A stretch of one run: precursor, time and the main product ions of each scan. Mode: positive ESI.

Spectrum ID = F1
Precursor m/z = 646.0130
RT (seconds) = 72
m/z       INTENSITY
187.145   0.08
227.059   0.07
317.821   0.06
329.168   0.06
345.177   0.08
435.986   0.08
448.828   0.11
450.727   0.06
515.461   0.09
518.556   0.08
535.013   0.06
555.263   0.06
562.598   0.08
564.147   0.06
577.886   0.08
579.888   0.06
582.786   0.09
585.003   0.06
597.084   0.08
622.012   0.09
625.056   0.10
644.010   1.00

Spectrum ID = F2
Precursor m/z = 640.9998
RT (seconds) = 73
m/z       INTENSITY
136.057   0.08
206.969   0.08
276.986   0.08
319.997   0.09
323.925   0.09
352.410   0.08
359.178   0.08
374.012   0.10
393.984   0.09
444.714   0.08
455.982   0.15
477.979   0.08
531.833   0.08
538.012   0.13
582.020   0.22
582.109   0.08
602.025   1.00
603.029   0.13
617.979   0.08
622.034   0.13
623.027   0.08
640.992   0.17

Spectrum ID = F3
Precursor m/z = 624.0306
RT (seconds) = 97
m/z       INTENSITY
393.970   0.02
455.986   0.02
475.993   0.03
477.988   0.05
540.004   0.13
558.014   0.04
622.028   1.00
624.032   0.03

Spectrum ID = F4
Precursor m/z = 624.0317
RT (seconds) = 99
m/z       INTENSITY
393.968   0.04
415.969   0.02
455.987   0.03
475.993   0.03
477.987   0.04
540.005   0.12
541.006   0.02
558.015   0.04
622.028   1.00
624.030   0.03

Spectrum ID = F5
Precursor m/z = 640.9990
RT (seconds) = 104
m/z       INTENSITY
290.967   0.14
292.922   0.13
292.970   0.18
307.930   0.14
331.903   0.16
392.979   0.15
393.964   0.16
426.419   0.16
455.986   0.21
510.759   0.14
528.131   0.19
540.004   0.21
540.399   0.19
561.996   0.20
562.041   0.18
582.011   0.34
602.013   1.00
602.129   0.15
603.010   0.23
615.465   0.13
619.949   0.22
622.037   0.21

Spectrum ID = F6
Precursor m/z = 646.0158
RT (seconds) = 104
m/z       INTENSITY
304.809   0.09
331.211   0.10
396.129   0.17
450.846   0.08
453.198   0.09
454.687   0.10
455.816   0.09
459.341   0.11
461.562   0.11
471.569   0.08
489.772   0.08
497.918   0.09
518.724   0.08
526.088   0.12
530.049   0.11
557.864   0.11
565.746   0.09
601.679   0.08
603.213   0.08
635.548   0.08
644.007   1.00
644.091   0.10

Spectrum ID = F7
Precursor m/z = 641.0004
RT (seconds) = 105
m/z       INTENSITY
269.978   0.14
295.191   0.15
297.988   0.16
299.988   0.15
332.945   0.15
371.964   0.15
373.971   0.22
374.971   0.15
393.979   0.15
460.011   0.15
461.938   0.14
497.998   0.15
508.934   0.19
517.998   0.22
535.773   0.15
562.012   0.23
575.907   0.15
582.004   0.15
582.038   0.17
585.070   0.14
602.020   1.00
603.015   0.32

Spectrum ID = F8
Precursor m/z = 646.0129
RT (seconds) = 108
m/z       INTENSITY
323.903   0.08
327.924   0.10
329.125   0.08
329.237   0.08
359.231   0.07
373.977   0.07
382.842   0.09
388.082   0.08
389.943   0.08
392.155   0.08
451.729   0.10
455.990   0.10
472.443   0.09
473.897   0.08
481.824   0.09
485.794   0.08
510.943   0.09
538.638   0.09
601.995   0.12
603.037   0.11
640.726   0.08
644.011   1.00

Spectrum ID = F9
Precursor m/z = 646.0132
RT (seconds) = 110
m/z       INTENSITY
130.052   0.11
312.043   0.07
338.898   0.09
344.272   0.08
361.237   0.08
382.387   0.08
393.129   0.09
456.734   0.08
479.925   0.08
487.946   0.08
490.107   0.07
490.437   0.08
509.999   0.08
522.834   0.09
539.663   0.07
562.249   0.07
584.777   0.08
603.011   0.07
603.100   0.07
616.146   0.07
644.012   1.00
644.136   0.07

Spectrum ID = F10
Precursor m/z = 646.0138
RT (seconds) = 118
m/z       INTENSITY
324.229   0.08
329.172   0.08
347.803   0.12
359.257   0.06
407.294   0.06
432.970   0.07
439.967   0.08
441.108   0.09
443.150   0.07
455.795   0.07
477.543   0.07
494.846   0.06
498.811   0.07
530.956   0.07
537.816   0.07
560.264   0.06
562.017   0.09
602.006   0.06
622.028   0.13
644.006   1.00
644.490   0.07
646.010   0.11

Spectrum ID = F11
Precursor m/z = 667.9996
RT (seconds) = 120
m/z       INTENSITY
137.003   0.02
439.871   0.02
477.994   0.03
509.914   0.02
539.853   0.03
540.004   0.11
541.009   0.02
558.014   0.04
622.025   1.00
623.027   0.21
624.032   0.04

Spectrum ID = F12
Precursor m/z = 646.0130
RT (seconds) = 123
m/z       INTENSITY
129.952   0.09
213.072   0.07
309.136   0.07
319.214   0.08
338.209   0.10
394.764   0.07
400.088   0.08
412.795   0.07
443.770   0.09
444.920   0.08
445.428   0.08
507.153   0.09
526.504   0.07
527.577   0.08
537.124   0.09
552.228   0.08
576.232   0.10
582.011   0.12
622.009   0.07
624.364   0.08
638.426   0.08
644.011   1.00

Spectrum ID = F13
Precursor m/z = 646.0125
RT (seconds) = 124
m/z       INTENSITY
114.090   0.08
185.082   0.08
204.090   0.09
266.868   0.07
277.848   0.10
318.173   0.09
320.887   0.08
328.901   0.08
332.822   0.08
337.204   0.06
344.859   0.10
355.822   0.06
375.873   0.07
424.871   0.08
529.710   0.07
544.469   0.07
554.864   0.10
565.424   0.10
574.237   0.07
599.129   0.07
644.007   1.00
644.108   0.06

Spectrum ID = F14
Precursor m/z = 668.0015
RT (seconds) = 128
m/z       INTENSITY
415.967   0.04
455.984   0.03
477.987   0.03
497.000   0.02
540.008   0.11
558.002   0.03
621.116   0.03
622.025   1.00
622.153   0.02
623.033   0.16
624.020   0.02

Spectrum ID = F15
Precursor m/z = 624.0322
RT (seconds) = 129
m/z       INTENSITY
393.972   0.03
413.975   0.02
455.983   0.02
475.992   0.02
477.988   0.05
540.005   0.12
558.017   0.04
622.028   1.00
624.029   0.03

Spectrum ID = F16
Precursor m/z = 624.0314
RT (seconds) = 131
m/z       INTENSITY
393.970   0.03
415.972   0.03
455.986   0.02
475.994   0.03
477.986   0.05
540.004   0.11
558.014   0.04
622.028   1.00
624.031   0.02

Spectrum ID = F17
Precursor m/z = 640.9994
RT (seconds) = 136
m/z       INTENSITY
202.994   0.11
217.928   0.10
248.981   0.12
307.989   0.13
331.204   0.12
338.001   0.13
339.004   0.11
361.675   0.10
373.892   0.10
435.969   0.18
475.979   0.13
508.265   0.10
518.017   0.17
519.991   0.12
528.721   0.11
572.759   0.10
582.010   0.16
583.013   0.12
602.024   1.00
602.396   0.11
603.029   0.14
622.032   0.13

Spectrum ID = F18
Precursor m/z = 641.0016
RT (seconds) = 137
m/z       INTENSITY
167.994   0.15
222.093   0.16
245.942   0.15
248.985   0.18
258.921   0.15
294.812   0.19
351.950   0.15
353.958   0.16
371.426   0.16
477.987   0.19
517.419   0.16
522.001   0.15
525.440   0.14
538.033   0.16
561.998   0.19
563.155   0.21
582.010   0.17
583.117   0.15
602.023   1.00
603.027   0.34
622.040   0.17
640.993   0.28

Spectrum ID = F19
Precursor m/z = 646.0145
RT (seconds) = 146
m/z       INTENSITY
127.972   0.07
238.905   0.08
270.097   0.08
297.834   0.09
317.052   0.09
342.229   0.07
376.885   0.08
420.840   0.08
432.174   0.07
432.494   0.10
433.243   0.08
435.213   0.08
443.263   0.07
447.880   0.10
449.718   0.08
479.838   0.08
501.741   0.07
511.291   0.10
533.445   0.09
541.320   0.08
561.046   0.08
644.006   1.00

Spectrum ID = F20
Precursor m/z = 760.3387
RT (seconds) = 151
m/z       INTENSITY
129.102   0.71
181.064   0.22
183.145   0.27
185.092   0.44
213.087   1.00
230.151   0.25
243.105   0.23
245.070   0.26
249.108   0.29
308.166   0.26
326.172   0.63
339.199   0.25
343.190   0.23
377.200   0.45
454.230   0.34
478.257   0.34
607.275   0.25
686.812   0.36
721.961   0.23
739.951   0.29
751.820   0.26
760.348   0.60

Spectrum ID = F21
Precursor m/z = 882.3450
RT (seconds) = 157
m/z       INTENSITY
227.100   0.24
235.100   0.17
284.120   0.18
371.161   0.15
407.157   0.21
458.183   0.15
476.197   1.00
477.202   0.21
543.204   0.12
591.216   0.14
633.247   0.15
634.260   0.12
647.723   0.12
648.236   0.12
671.505   0.11
672.260   0.12
717.826   0.10
759.303   0.12
763.891   0.11
777.304   0.17
864.345   0.14
882.345   0.74

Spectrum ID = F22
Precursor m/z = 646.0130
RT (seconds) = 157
m/z       INTENSITY
185.152   0.06
268.092   0.07
357.837   0.07
437.079   0.08
465.706   0.06
467.253   0.07
472.209   0.07
472.434   0.07
475.762   0.07
478.022   0.06
480.881   0.06
493.452   0.07
497.417   0.06
513.804   0.07
521.029   0.06
562.565   0.06
565.950   0.06
567.101   0.07
606.237   0.06
622.034   0.06
644.006   1.00
644.120   0.13

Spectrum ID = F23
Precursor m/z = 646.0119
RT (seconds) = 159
m/z       INTENSITY
109.022   0.07
329.674   0.08
329.847   0.07
364.129   0.07
405.252   0.08
417.304   0.08
439.918   0.07
440.022   0.07
440.711   0.07
475.562   0.07
475.662   0.08
479.176   0.07
500.676   0.08
528.547   0.07
534.148   0.08
542.974   0.07
602.019   0.08
615.342   0.07
621.166   0.07
624.031   0.07
644.009   1.00
646.016   0.08

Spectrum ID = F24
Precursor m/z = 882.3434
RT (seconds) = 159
m/z       INTENSITY
199.103   0.20
207.110   0.19
227.101   0.30
235.108   0.23
284.126   0.19
285.127   0.14
292.123   0.18
342.134   0.14
371.153   0.23
407.158   0.16
430.196   0.16
458.182   0.13
476.195   1.00
477.201   0.14
478.199   0.15
633.249   0.17
634.244   0.13
648.261   0.19
690.264   0.22
777.310   0.31
778.313   0.15
882.348   0.75

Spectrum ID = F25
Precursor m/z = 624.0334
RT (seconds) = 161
m/z       INTENSITY
393.969   0.03
475.992   0.02
477.988   0.05
540.004   0.10
558.014   0.04
622.028   1.00
624.032   0.02

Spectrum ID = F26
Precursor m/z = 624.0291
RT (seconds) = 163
m/z       INTENSITY
393.971   0.03
415.972   0.02
455.988   0.03
475.991   0.03
477.989   0.05
540.004   0.11
558.016   0.04
622.028   1.00
624.031   0.02

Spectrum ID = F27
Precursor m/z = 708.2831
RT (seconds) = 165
m/z       INTENSITY
140.985   0.14
199.108   0.39
205.077   0.15
207.111   0.42
227.101   0.35
235.106   0.21
274.129   0.16
301.154   0.15
302.135   1.00
303.132   0.19
321.116   0.14
342.129   0.21
399.146   0.14
400.132   0.14
407.146   0.16
474.189   0.20
544.553   0.18
566.751   0.15
602.011   0.42
622.026   0.32
705.984   0.29
708.292   0.16

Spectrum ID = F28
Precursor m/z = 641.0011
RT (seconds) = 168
m/z       INTENSITY
127.990   0.13
129.069   0.13
159.117   0.24
205.116   0.21
212.100   0.15
312.001   0.13
350.906   0.13
452.263   0.16
457.960   0.15
459.896   0.14
477.657   0.16
498.003   0.13
539.995   0.14
562.033   0.25
582.020   0.23
592.885   0.16
602.021   1.00
603.022   0.37
615.332   0.13
620.963   0.13
622.028   0.16
641.008   0.24

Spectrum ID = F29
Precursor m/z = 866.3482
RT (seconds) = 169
m/z       INTENSITY
199.108   0.11
207.111   0.28
227.107   0.37
235.106   0.20
284.123   0.12
355.158   0.32
361.151   0.11
363.146   0.15
407.164   0.12
442.198   0.29
460.199   1.00
461.204   0.19
462.213   0.14
470.180   0.20
527.202   0.26
632.253   0.16
633.246   0.23
672.267   0.17
743.275   0.11
761.304   0.55
762.299   0.34
866.349   0.59

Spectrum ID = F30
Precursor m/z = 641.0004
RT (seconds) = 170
m/z       INTENSITY
103.988   0.22
129.067   0.38
130.065   0.21
168.010   0.21
331.959   0.28
336.919   0.21
399.197   0.22
412.084   0.21
435.978   0.23
466.759   0.23
503.526   0.21
518.014   0.25
562.006   0.23
563.165   0.22
580.612   0.21
582.006   0.21
602.017   1.00
603.009   0.27
603.044   0.41
619.966   0.51
637.968   0.26
637.979   0.32

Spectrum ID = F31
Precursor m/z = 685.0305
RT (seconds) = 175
m/z       INTENSITY
131.003   0.17
171.078   0.11
172.111   0.11
185.089   0.18
213.089   0.15
259.088   0.15
269.162   0.12
289.943   0.10
302.139   0.17
308.161   0.13
461.748   0.11
463.233   0.12
478.697   0.12
540.012   0.16
551.728   0.12
559.718   0.14
586.034   0.11
602.024   0.13
611.734   0.10
622.024   1.00
623.031   0.19
644.011   0.12

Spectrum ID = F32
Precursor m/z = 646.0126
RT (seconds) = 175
m/z       INTENSITY
129.103   0.13
160.119   0.14
213.086   0.13
217.084   0.13
223.070   0.12
241.116   0.12
297.230   0.12
317.176   0.13
318.159   0.13
327.200   0.11
388.059   0.13
405.112   0.11
407.049   0.12
449.238   0.11
457.216   0.14
514.924   0.11
614.316   0.12
622.031   0.18
643.344   0.13
643.824   0.14
644.006   1.00
646.011   0.17

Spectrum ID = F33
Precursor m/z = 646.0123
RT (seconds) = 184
m/z       INTENSITY
80.870    0.10
132.077   0.08
134.998   0.08
157.098   0.08
195.122   0.08
227.113   0.08
327.945   0.10
376.109   0.12
434.868   0.10
448.828   0.08
483.315   0.08
484.099   0.08
498.545   0.08
510.719   0.09
532.728   0.09
536.078   0.08
583.748   0.09
597.746   0.08
603.030   0.08
641.327   0.08
644.006   1.00
644.430   0.09

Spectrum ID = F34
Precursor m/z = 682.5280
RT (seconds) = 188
m/z       INTENSITY
183.073   0.08
186.118   0.09
217.084   0.08
335.136   0.08
341.173   0.08
393.971   0.12
405.878   0.09
410.715   0.09
467.159   0.08
478.003   0.13
484.238   0.09
496.800   0.08
517.659   0.08
520.203   0.08
533.018   0.08
556.826   0.08
596.773   0.09
609.820   0.10
622.024   1.00
623.040   0.15
651.228   0.11
674.877   0.08

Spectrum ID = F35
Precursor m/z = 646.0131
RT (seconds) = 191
m/z       INTENSITY
112.090   0.10
139.080   0.09
337.202   0.10
359.880   0.09
389.868   0.12
395.746   0.10
404.167   0.09
476.457   0.09
482.655   0.09
488.175   0.09
503.731   0.09
510.112   0.11
510.921   0.14
530.480   0.13
538.772   0.09
540.080   0.11
540.941   0.10
544.776   0.09
550.738   0.10
560.288   0.09
592.198   0.09
644.007   1.00

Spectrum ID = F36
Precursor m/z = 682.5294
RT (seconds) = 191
m/z       INTENSITY
173.059   0.09
183.149   0.10
213.082   0.14
298.184   0.11
326.142   0.11
326.169   0.19
332.132   0.10
342.130   0.09
346.688   0.10
392.119   0.10
408.669   0.11
453.216   0.10
455.689   0.10
456.552   0.15
500.667   0.11
513.259   0.12
520.993   0.10
549.202   0.11
621.310   0.10
622.027   1.00
623.059   0.12
630.746   0.11

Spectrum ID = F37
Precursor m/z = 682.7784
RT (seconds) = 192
m/z       INTENSITY
183.147   0.08
195.105   0.08
205.098   0.09
213.089   0.16
244.101   0.08
253.160   0.09
282.111   0.08
298.174   0.08
416.183   0.08
452.102   0.08
465.904   0.09
482.161   0.08
490.998   0.08
495.333   0.12
524.843   0.12
584.118   0.08
609.423   0.08
622.026   1.00
623.032   0.17
623.040   0.20
636.221   0.08
675.219   0.08

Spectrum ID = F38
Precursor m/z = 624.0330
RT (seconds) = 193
m/z       INTENSITY
413.975   0.02
455.988   0.03
475.994   0.02
477.988   0.05
540.004   0.13
558.013   0.04
622.028   1.00
624.031   0.02

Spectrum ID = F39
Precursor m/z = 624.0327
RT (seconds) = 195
m/z       INTENSITY
331.952   0.02
393.968   0.03
413.976   0.02
455.988   0.03
475.994   0.03
477.988   0.05
540.005   0.11
558.014   0.04
622.028   1.00
624.031   0.03

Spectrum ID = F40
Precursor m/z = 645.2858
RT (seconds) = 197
m/z       INTENSITY
102.051   0.57
116.035   0.37
118.081   0.79
129.066   0.36
147.077   0.41
187.108   0.52
205.117   1.00
284.123   0.40
413.166   0.50
446.218   0.37
472.417   0.43
476.657   0.36
492.202   0.43
502.182   0.38
512.186   0.45
528.188   0.72
529.203   0.37
541.217   0.39
545.226   0.55
554.206   0.36
557.625   0.38
581.212   0.36

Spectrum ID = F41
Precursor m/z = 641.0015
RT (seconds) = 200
m/z       INTENSITY
129.100   0.15
159.110   0.20
187.067   0.15
200.149   0.15
205.113   0.17
214.099   0.13
227.059   0.15
244.091   0.14
270.107   0.15
298.002   0.16
342.174   0.15
379.094   0.14
390.010   0.15
413.161   0.20
435.226   0.14
490.852   0.14
529.197   0.13
538.472   0.13
539.986   0.13
581.245   0.13
602.023   1.00
622.037   0.22

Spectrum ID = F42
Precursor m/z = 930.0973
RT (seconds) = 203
m/z       INTENSITY
159.112   0.29
185.092   0.32
187.104   0.28
196.063   0.18
200.102   0.19
205.117   1.00
213.084   0.35
241.083   0.19
244.095   0.20
304.185   0.24
308.163   0.31
326.168   0.39
356.098   0.18
373.133   0.26
454.233   0.19
681.317   0.18
817.362   0.18
829.053   0.20
843.883   0.39
844.403   0.31
891.406   0.24
930.101   0.55

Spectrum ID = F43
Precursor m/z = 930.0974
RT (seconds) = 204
m/z       INTENSITY
129.103   0.25
159.114   0.27
172.107   0.14
185.091   0.51
186.131   0.16
187.105   0.27
196.061   0.15
205.118   1.00
213.085   0.51
244.089   0.16
304.180   0.16
326.173   0.27
454.228   0.25
455.224   0.15
726.324   0.15
805.696   0.14
825.395   0.25
844.380   0.18
862.072   0.20
880.393   0.16
913.425   0.14
930.089   0.23

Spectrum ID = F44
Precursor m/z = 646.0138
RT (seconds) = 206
m/z       INTENSITY
52.907    0.05
115.085   0.06
129.105   0.11
180.123   0.08
205.093   0.06
210.119   0.06
216.096   0.06
320.998   0.07
400.873   0.06
430.828   0.06
473.187   0.06
493.988   0.06
526.262   0.06
530.223   0.06
573.289   0.06
577.676   0.06
584.474   0.06
622.015   0.07
632.297   0.06
643.672   0.06
643.824   0.06
644.009   1.00

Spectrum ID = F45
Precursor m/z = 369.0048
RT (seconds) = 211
m/z       INTENSITY
100.971   0.43
120.974   0.45
214.122   0.41
229.920   0.42
247.933   1.00
258.969   0.32
268.901   0.33
269.929   0.36
271.933   0.47
272.940   0.31
288.193   0.33
308.995   0.34
310.969   0.31
317.987   0.34
318.954   0.34
319.666   0.33
323.229   0.34
353.262   0.34
355.956   0.72

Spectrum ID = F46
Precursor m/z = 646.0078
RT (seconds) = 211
m/z       INTENSITY
77.078    0.19
136.075   0.15
154.104   0.12
207.124   0.12
235.121   0.12
240.134   0.13
275.115   0.13
348.699   0.14
356.062   0.13
450.225   0.14
460.759   0.13
485.768   0.14
499.012   0.14
507.472   0.13
510.714   0.12
515.425   0.14
526.317   0.13
615.332   0.13
634.646   0.14
643.359   0.13
644.006   1.00
644.334   0.16

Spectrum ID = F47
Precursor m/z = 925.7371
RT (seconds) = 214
m/z       INTENSITY
159.112   0.21
205.117   1.00
213.083   0.27
284.121   0.30
304.189   0.24
326.171   0.36
344.150   0.22
359.118   0.23
399.151   0.22
454.227   0.31
455.234   0.25
514.177   0.22
642.225   0.39
786.683   0.21
816.359   0.30
824.345   0.27
824.884   0.20
825.018   0.27
879.876   0.44
880.385   0.31
880.878   0.21
922.000   0.25

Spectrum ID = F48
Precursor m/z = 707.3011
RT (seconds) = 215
m/z       INTENSITY
118.086   0.31
125.070   0.22
159.110   0.48
168.067   0.27
171.073   0.24
183.150   0.34
185.092   1.00
187.107   0.27
196.061   0.25
199.088   0.23
205.118   0.75
213.087   0.50
214.091   0.24
217.079   0.21
230.147   0.36
244.094   0.22
326.168   0.41
360.140   0.25
384.139   0.23
535.200   0.23
602.025   0.22
656.239   0.24

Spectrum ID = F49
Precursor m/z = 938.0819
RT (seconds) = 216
m/z       INTENSITY
101.070   0.17
129.100   0.16
132.101   0.24
173.126   0.23
187.105   0.30
205.118   0.85
213.088   0.31
219.132   1.00
244.088   0.41
284.123   0.25
326.170   0.28
413.167   0.27
454.230   0.28
528.195   0.32
529.205   0.16
656.251   0.21
727.283   0.22
820.361   0.17
829.363   0.20
884.381   0.48
884.882   0.36
938.079   0.34

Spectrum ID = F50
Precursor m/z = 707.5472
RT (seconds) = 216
m/z       INTENSITY
101.071   0.18
102.052   0.12
118.084   0.21
125.072   0.21
129.098   0.26
159.112   0.22
171.076   0.14
172.079   0.15
183.149   0.24
185.092   1.00
186.094   0.14
196.059   0.33
198.090   0.15
205.117   0.42
211.144   0.19
213.087   0.56
214.095   0.12
226.082   0.23
241.080   0.13
326.167   0.37
591.204   0.13
707.547   0.12

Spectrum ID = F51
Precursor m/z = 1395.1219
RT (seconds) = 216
m/z       INTENSITY
213.091   0.30
299.167   0.19
315.133   0.20
454.231   0.45
568.267   0.31
618.323   0.20
669.316   0.20
826.345   0.19
859.563   0.20
872.689   0.21
935.512   0.25
1030.473  0.42
1031.475  0.46
1159.485  0.20
1184.230  0.22
1234.577  0.18
1243.011  0.19
1243.490  0.32
1244.040  0.19
1292.542  0.33
1292.600  0.18
1395.122  1.00

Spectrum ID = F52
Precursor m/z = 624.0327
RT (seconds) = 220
m/z       INTENSITY
393.970   0.03
455.988   0.03
475.992   0.02
477.990   0.05
540.005   0.11
558.016   0.05
622.029   1.00
624.031   0.02

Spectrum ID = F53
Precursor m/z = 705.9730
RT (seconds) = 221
m/z       INTENSITY
102.052   0.19
129.071   0.19
129.102   1.00
183.147   0.22
185.091   0.31
213.086   0.20
215.138   0.26
216.136   0.28
217.084   0.21
226.117   0.48
240.132   0.51
243.133   0.19
344.127   0.19
355.160   0.31
442.234   0.21
514.264   0.21
544.199   0.25
585.290   0.19
602.032   0.20
635.118   0.20
644.015   0.47
705.976   0.35

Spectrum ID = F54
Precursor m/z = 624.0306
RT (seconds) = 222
m/z       INTENSITY
393.969   0.03
413.977   0.02
455.987   0.03
475.992   0.03
477.988   0.05
540.006   0.12
558.014   0.04
622.028   1.00
624.030   0.02

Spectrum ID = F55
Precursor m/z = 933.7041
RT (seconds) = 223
m/z       INTENSITY
101.071   0.32
159.114   0.37
185.091   0.47
187.109   0.37
205.117   1.00
213.086   0.40
216.100   0.26
217.084   0.23
219.134   0.21
298.177   0.35
304.183   0.20
315.130   0.32
326.168   0.56
343.201   0.21
454.230   0.30
531.209   0.20
572.245   0.20
669.319   0.21
681.770   0.21
831.994   0.21
913.399   0.25
933.708   0.29

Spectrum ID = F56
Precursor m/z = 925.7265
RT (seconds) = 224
m/z       INTENSITY
159.111   0.33
171.111   0.17
185.091   0.28
187.108   0.23
188.104   0.16
205.117   1.00
213.087   0.34
216.100   0.20
231.099   0.17
258.107   0.19
284.117   0.17
326.167   0.36
454.225   0.32
528.190   0.24
529.197   0.15
656.253   0.16
670.784   0.17
679.784   0.26
727.279   0.29
735.808   0.16
826.348   0.22
914.380   0.15

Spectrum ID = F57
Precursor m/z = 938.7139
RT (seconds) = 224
m/z       INTENSITY
101.074   0.20
185.093   0.41
187.109   0.57
205.115   0.87
213.087   1.00
244.097   0.21
326.168   0.37
454.230   0.60
455.234   0.18
525.247   0.18
663.300   0.19
669.317   0.20
774.961   0.22
798.674   0.18
819.899   0.18
825.965   0.23
831.644   0.26
836.984   0.23
837.651   0.18
923.051   0.21
937.038   0.24
938.713   0.45

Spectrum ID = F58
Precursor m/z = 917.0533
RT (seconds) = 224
m/z       INTENSITY
159.111   0.34
187.073   0.19
205.118   1.00
213.082   0.15
216.098   0.18
244.090   0.20
326.165   0.13
356.123   0.15
369.137   0.15
373.138   0.12
387.160   0.16
454.220   0.13
525.227   0.12
612.223   0.15
620.259   0.23
671.282   0.14
680.302   0.13
702.278   0.13
729.298   0.13
735.294   0.17
735.793   0.13
908.389   0.17

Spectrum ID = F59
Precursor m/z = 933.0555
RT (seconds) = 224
m/z       INTENSITY
159.111   0.35
185.090   0.51
187.108   0.25
196.057   0.22
205.118   1.00
213.085   0.43
219.133   0.19
240.093   0.21
244.087   0.19
258.110   0.27
284.119   0.26
326.172   0.36
441.172   0.26
442.149   0.21
454.228   0.37
794.333   0.20
828.970   0.21
861.346   0.22
929.366   0.21
929.714   0.19
930.369   0.42
931.349   0.26

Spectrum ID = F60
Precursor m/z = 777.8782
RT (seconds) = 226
m/z       INTENSITY
133.062   0.41
143.116   0.23
159.077   0.11
187.073   0.11
189.084   0.20
227.067   0.69
228.069   0.26
240.134   0.11
244.094   0.13
245.075   0.33
258.107   0.13
286.102   0.14
286.132   0.11
288.117   0.26
289.126   0.15
298.095   0.14
316.112   1.00
387.150   0.37
388.147   0.12
486.222   0.11
502.172   0.12
541.779   0.12

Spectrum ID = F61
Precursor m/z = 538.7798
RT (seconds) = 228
m/z       INTENSITY
102.053   0.20
106.044   0.22
129.100   1.00
141.099   0.15
148.116   0.15
173.090   0.16
173.118   0.16
181.094   0.15
185.090   0.19
198.118   0.18
199.995   0.15
209.094   0.58
213.132   0.15
240.135   0.15
244.128   0.44
252.183   0.14
258.147   0.28
331.871   0.14
383.183   0.15
388.292   0.17
396.716   0.14
530.288   0.20

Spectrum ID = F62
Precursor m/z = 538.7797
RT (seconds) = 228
m/z       INTENSITY
102.059   0.23
104.054   0.20
115.957   0.15
129.101   1.00
130.102   0.29
171.079   0.20
185.088   0.29
198.125   0.16
201.084   0.21
207.110   0.24
215.144   0.36
216.138   0.21
226.116   0.31
244.132   0.19
258.145   0.23
274.050   0.17
298.147   0.16
318.112   0.27
336.773   0.16
350.679   0.16
369.155   0.21
475.312   0.19

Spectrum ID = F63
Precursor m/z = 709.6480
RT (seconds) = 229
m/z       INTENSITY
102.057   0.29
120.076   0.17
129.064   0.16
129.102   1.00
130.105   0.16
153.098   0.16
183.152   0.15
185.091   0.29
195.112   0.18
199.072   0.15
213.089   0.29
219.132   0.16
226.117   0.46
240.133   0.16
241.083   0.14
244.126   0.23
332.137   0.17
344.124   0.17
442.231   0.21
456.203   0.14
497.243   0.14
522.753   0.18

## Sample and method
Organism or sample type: Mus musculus
Instrument: maXis
Preparation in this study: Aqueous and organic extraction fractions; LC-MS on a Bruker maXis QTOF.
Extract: aqueous
Project: Mouse dataset
MassIVE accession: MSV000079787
